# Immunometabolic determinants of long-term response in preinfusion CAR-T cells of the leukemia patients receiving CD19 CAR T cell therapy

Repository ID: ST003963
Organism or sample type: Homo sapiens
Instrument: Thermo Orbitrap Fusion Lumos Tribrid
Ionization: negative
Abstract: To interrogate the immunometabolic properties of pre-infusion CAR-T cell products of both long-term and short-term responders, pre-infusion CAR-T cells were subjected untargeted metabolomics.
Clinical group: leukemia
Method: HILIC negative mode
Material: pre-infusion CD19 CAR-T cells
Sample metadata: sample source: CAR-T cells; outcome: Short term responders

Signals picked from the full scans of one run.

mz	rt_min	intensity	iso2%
94.981	7.18	2.0e5	-
72.993	7.18	1.3e5	-
73.029	7.18	1.3e5	-
647.108	7.19	1.5e5	-
729.111	7.19	8.0e4	-
156.991	7.19	5.4e4	-
197.964	7.20	5.7e4	-
140.787	7.20	3.2e4	-
112.999	7.20	2.8e5	-
202.036	7.20	6.4e4	-
259.073	7.20	5.6e4	-
202.112	7.20	5.5e4	-
255.056	7.21	2.7e5	-
94.981	7.21	2.0e5	-
116.025	7.21	1.8e5	-
72.993	7.21	1.8e5	-
337.059	7.21	1.5e5	-
419.062	7.21	8.7e4	-
158.939	7.21	6.0e4	-
433.133	7.21	4.9e4	-
88.067	7.21	4.3e4	-
202.032	7.21	4.0e4	-
583.068	7.21	3.8e4	-
484.104	7.22	8.4e4	-
150.067	7.22	6.5e4	-
106.078	7.22	6.4e4	-
501.065	7.22	5.9e4	-
237.073	7.22	5.7e4	-
579.175	7.22	5.5e4	-
373.066	7.22	5.0e4	-
515.137	7.22	4.5e4	-
411.151	7.22	4.3e4	-
312.823	7.22	3.3e4	-
597.141	7.22	3.2e4	-
136.040	7.22	2.7e4	-
307.027	7.22	2.6e4	-
266.081	7.23	7.2e4	-
237.103	7.24	1.6e5	-
202.045	7.24	9.8e4	-
566.107	7.24	5.5e4	-
